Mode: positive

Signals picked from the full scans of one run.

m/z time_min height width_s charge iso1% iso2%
556.452 17.11 1.7e2 40 - - -
573.473 17.11 1.6e2 7 - - -
549.500 17.11 1.4e2 11 - - -
560.505 17.11 1.4e2 8 - - -
563.494 17.12 1.9e2 5 - - -
586.491 17.12 1.8e2 20 - - -
357.264 17.12 1.5e2 5 - - -
441.356 17.12 1.4e2 9 - - -
438.382 17.12 1.4e2 28 - - -
557.459 17.12 1.4e2 36 - - -
482.413 17.12 2.0e2 7 - - -
542.440 17.12 1.6e2 9 - - -
510.488 17.12 1.5e2 17 - - -
634.617 17.12 1.4e2 28 1 64 -
484.385 17.13 2.9e2 127 1 48 -
468.397 17.13 1.8e2 8 - - -
507.450 17.13 1.4e2 10 - - -
572.458 17.14 2.4e2 14 - - -
454.377 17.15 2.1e2 10 - - -
566.550 17.15 2.0e2 10 - - -
445.323 17.15 1.6e2 9 - - -
602.548 17.15 1.5e2 9 - - -
517.425 17.16 1.6e2 13 - - -
542.432 17.16 1.4e2 11 - - -
517.436 17.17 1.4e2 11 - - -
634.610 17.18 1.5e2 8 - - -
614.500 17.18 2.3e2 40 - - -
570.465 17.18 2.2e2 36 - - -
102.127 17.18 1.9e2 95 - - -
496.454 17.18 1.7e2 6 - - -
592.570 17.19 2.1e2 56 1 57 -
578.558 17.19 2.1e2 115 - - -
566.558 17.19 1.7e2 5 - - -
601.512 17.19 1.6e2 3 - - -
528.414 17.20 2.7e2 78 - - -
440.360 17.20 2.6e2 72 - - -
482.420 17.20 2.1e2 7 - - -
656.559 17.20 1.8e2 14 - - -
571.473 17.20 1.6e2 5 - - -
615.518 17.20 1.5e2 16 - - -
560.503 17.20 1.4e2 10 - - -
608.599 17.21 1.9e2 24 1 54 -
419.321 17.22 1.9e2 18 - - -
401.286 17.22 1.9e2 49 - - -
396.334 17.22 1.6e2 37 - - -
604.563 17.24 1.9e2 5 - - -
445.322 17.24 1.6e2 4 - - -
573.474 17.24 1.6e2 16 - - -
538.522 17.24 1.8e2 6 - - -
424.365 17.24 1.4e2 24 - - -
571.469 17.25 1.7e2 23 - - -
489.377 17.25 1.6e2 4 - - -
606.585 17.27 2.0e2 40 - - -
564.543 17.27 1.8e2 6 - - -
438.380 17.27 1.4e2 6 - - -
580.568 17.28 2.0e2 29 - - -
549.500 17.28 1.4e2 8 - - -
498.400 17.29 1.9e2 85 - - -
562.523 17.30 1.7e2 26 - - -
646.611 17.30 1.4e2 39 - - -
572.448 17.32 1.8e2 5 - - -
602.550 17.33 1.5e2 16 - - -
764.539 17.34 5.0e2 7 1 46 -
763.520 17.34 4.8e2 6 - - -
663.462 17.34 2.9e2 6 - - -
708.515 17.34 2.5e2 7 1 71 -
524.498 17.34 1.7e2 3 - - -
628.543 17.34 1.6e2 23 1 64 -
750.525 17.35 2.8e2 7 1 72 -
694.496 17.35 2.7e2 7 1 56 -
600.498 17.35 1.7e2 8 - - -
632.594 17.37 1.7e2 21 - - -
574.519 17.37 1.5e2 27 - - -
531.438 17.38 1.5e2 4 - - -
396.335 17.38 1.4e2 15 - - -
482.421 17.39 1.9e2 11 - - -
604.568 17.39 1.8e2 26 - - -
636.625 17.39 1.4e2 9 - - -
508.470 17.40 1.4e2 16 - - -
758.225 17.41 2.0e2 15 - - -
572.461 17.41 2.0e2 8 - - -
566.548 17.41 1.9e2 10 - - -
536.510 17.42 1.7e2 2 - - -
656.559 17.42 1.4e2 9 - - -
454.383 17.42 1.9e2 10 - - -
860.666 17.42 1.5e2 5 1 59 -
578.559 17.43 1.9e2 7 - - -
702.546 17.43 1.9e2 22 - - -
759.226 17.44 1.6e2 14 - - -
485.390 17.44 1.4e2 5 - - -
816.642 17.45 1.9e2 6 1 57 30
618.585 17.45 1.9e2 39 - - -
482.412 17.45 1.8e2 5 - - -
580.570 17.45 1.7e2 8 - - -
586.489 17.45 1.5e2 4 - - -
634.620 17.45 1.5e2 11 - - -
760.222 17.45 1.5e2 14 1 57 -
564.537 17.46 1.9e2 17 - - -
468.399 17.46 1.8e2 12 - - -
594.579 17.47 1.7e2 4 1 58 -
536.503 17.47 1.7e2 6 - - -
772.617 17.48 2.8e2 5 1 49 21
529.427 17.48 1.9e2 42 - - -
596.596 17.48 1.5e2 3 - - -
602.546 17.48 1.4e2 4 - - -
520.468 17.48 1.4e2 14 - - -
615.505 17.48 1.4e2 4 - - -
728.593 17.49 3.2e2 4 1 49 29
548.509 17.49 1.5e2 11 - - -
556.444 17.49 1.4e2 6 - - -
684.204 17.50 6.9e2 8 1 69 54
700.591 17.50 1.6e2 9 - - -
699.595 17.50 1.5e2 36 - - -
684.568 17.51 3.7e2 5 1 48 -
698.219 17.51 2.5e2 8 1 70 57
564.532 17.51 2.0e2 10 - - -
608.599 17.51 1.8e2 18 - - -
698.604 17.51 1.6e2 31 - - -
550.523 17.53 1.9e2 29 - - -
640.540 17.54 3.4e2 5 1 55 -
642.557 17.54 1.4e2 15 - - -
596.513 17.55 3.7e2 5 1 50 -
573.468 17.55 1.6e2 12 - - -
648.620 17.55 1.6e2 8 - - -
534.483 17.55 1.4e2 11 - - -
557.449 17.57 2.1e2 6 - - -
522.489 17.57 1.9e2 68 - - -
592.574 17.57 1.7e2 6 - - -
570.472 17.57 1.6e2 4 - - -
615.515 17.57 1.5e2 10 - - -
523.484 17.57 1.5e2 8 - - -
509.466 17.57 1.4e2 8 - - -
632.602 17.57 1.4e2 6 - - -
593.559 17.57 1.4e2 5 - - -
508.463 17.58 2.2e2 4 - - -
531.432 17.58 1.6e2 5 - - -
513.413 17.59 2.6e2 7 1 37 -
553.502 17.59 2.0e2 6 - - -
478.435 17.59 1.4e2 7 - - -
604.561 17.59 1.7e2 4 - - -
146.980 17.60 3.6e2 14 - - -
103.956 17.60 2.4e2 14 - - -
608.585 17.60 2.0e2 6 - - -
560.496 17.60 1.4e2 3 - - -
401.284 17.62 2.3e2 19 - - -
445.318 17.62 2.0e2 29 - - -
592.567 17.65 1.9e2 10 - - -
357.259 17.65 1.8e2 43 1 28 -
273.166 17.65 1.5e2 44 - - -
487.380 17.65 1.4e2 23 - - -
790.251 17.65 2.2e2 3 1 75 68
776.232 17.66 2.5e2 4 1 72 60
636.632 17.66 1.5e2 9 - - -
556.455 17.67 1.4e2 7 - - -
508.469 17.68 1.5e2 10 - - -
551.518 17.68 1.4e2 16 - - -
445.324 17.69 1.7e2 7 - - -
524.509 17.69 1.6e2 6 - - -
602.552 17.69 1.4e2 18 - - -
578.555 17.70 2.0e2 16 1 51 -
576.536 17.70 1.6e2 19 - - -
601.504 17.70 1.5e2 6 - - -
571.475 17.71 1.6e2 15 - - -
410.350 17.71 1.9e2 80 1 44 -
531.441 17.71 1.7e2 4 - - -
496.454 17.71 1.6e2 4 - - -
586.494 17.71 1.6e2 10 - - -
574.512 17.71 1.5e2 5 - - -
648.626 17.71 1.5e2 4 - - -
485.384 17.71 1.5e2 35 - - -
477.408 17.71 1.4e2 21 - - -
562.520 17.72 1.8e2 23 - - -
564.541 17.72 1.7e2 9 - - -
632.596 17.72 1.6e2 13 - - -
557.463 17.72 1.4e2 8 - - -
538.523 17.73 1.9e2 28 - - -
396.333 17.73 1.5e2 21 - - -
528.418 17.74 2.3e2 10 - - -
454.378 17.74 2.2e2 19 - - -
498.403 17.74 1.8e2 10 - - -
529.431 17.74 1.7e2 6 - - -
634.612 17.74 1.7e2 13 - - -
594.589 17.75 1.7e2 14 - - -
646.612 17.75 1.5e2 12 - - -
520.472 17.75 1.5e2 18 - - -
503.417 17.75 1.4e2 6 - - -
537.502 17.75 1.4e2 8 - - -
507.454 17.75 1.4e2 12 - - -
570.461 17.76 1.8e2 7 - - -
600.507 17.76 1.8e2 9 - - -
536.509 17.76 1.7e2 10 - - -
552.539 17.76 1.7e2 10 - - -
618.585 17.76 1.6e2 15 - - -
468.396 17.76 1.6e2 6 - - -
542.436 17.76 1.5e2 33 - - -
535.481 17.76 1.4e2 11 - - -
533.469 17.76 1.4e2 8 - - -
524.509 17.76 1.4e2 4 - - -
493.439 17.76 1.4e2 42 - - -
592.575 17.77 1.8e2 4 - - -
523.487 17.77 1.6e2 8 - - -
534.491 17.77 1.5e2 25 - - -
622.614 17.77 1.5e2 6 - - -
585.491 17.77 1.4e2 9 - - -
521.471 17.77 1.5e2 11 - - -
512.415 17.77 1.5e2 15 - - -
366.318 17.78 1.7e2 42 - - -
517.429 17.78 1.5e2 9 - - -
563.515 17.78 1.4e2 8 - - -
543.447 17.78 1.4e2 11 - - -
486.821 17.79 5.8e2 4 1 41 63
527.849 17.79 3.8e2 4 1 46 17
445.795 17.80 1.4e2 6 - - -
190.977 17.81 7.3e2 2 - - -
112.015 17.81 6.1e2 2 - - -
100.509 17.81 5.0e2 2 - - -
140.997 17.81 3.6e2 2 - - -
107.961 17.81 3.5e2 2 - - -
467.801 17.81 3.5e2 2 - - -
109.961 17.81 2.6e2 2 - - -
295.845 17.82 1.0e3 2 - - -
293.847 17.82 8.0e2 2 - - -
338.869 17.82 7.8e2 2 - - -
111.017 17.82 7.3e2 2 - - -
102.508 17.82 7.0e2 2 - - -
103.507 17.82 4.8e2 2 - - -
192.977 17.82 4.6e2 2 - - -
141.923 17.82 4.4e2 4 - - -
104.507 17.82 3.4e2 2 - - -
194.977 17.82 3.2e2 2 - - -
143.920 17.83 5.3e2 3 1 11 36
184.948 17.83 4.9e2 2 - - -
183.958 17.83 1.8e2 3 - - -
142.925 17.83 1.4e2 2 - - -
182.955 17.83 6.0e2 3 - - -
180.953 17.83 3.8e2 4 - - -
223.990 17.83 2.5e2 4 - - -
172.955 17.84 6.6e2 4 - - -
131.930 17.84 3.8e2 4 - - -
146.983 17.84 1.8e2 4 - - -
241.885 17.87 1.4e2 6 - - -
110.018 17.89 3.9e2 14 - - -
149.953 17.89 3.8e2 11 - - -
128.952 17.90 2.7e2 21 - - -
295.877 17.90 1.8e2 3 - - -
153.952 17.90 1.8e2 9 - - -
158.960 17.91 6.8e2 18 - - -
130.966 17.91 3.5e2 18 - - -
154.989 17.93 4.3e2 16 - - -
299.890 17.93 1.6e2 7 - - -
303.882 17.93 1.4e2 7 - - -
182.983 17.95 4.8e2 10 - - -
111.975 17.95 1.9e2 18 - - -
159.969 17.98 1.5e2 18 - - -
258.882 17.99 2.9e2 4 - - -
141.954 18.01 8.8e2 35 - - -
258.885 18.01 3.1e2 14 1 29 -
113.959 18.03 8.2e2 29 - - -
287.886 18.04 3.2e2 12 - - -
246.862 18.07 2.6e2 17 - - -
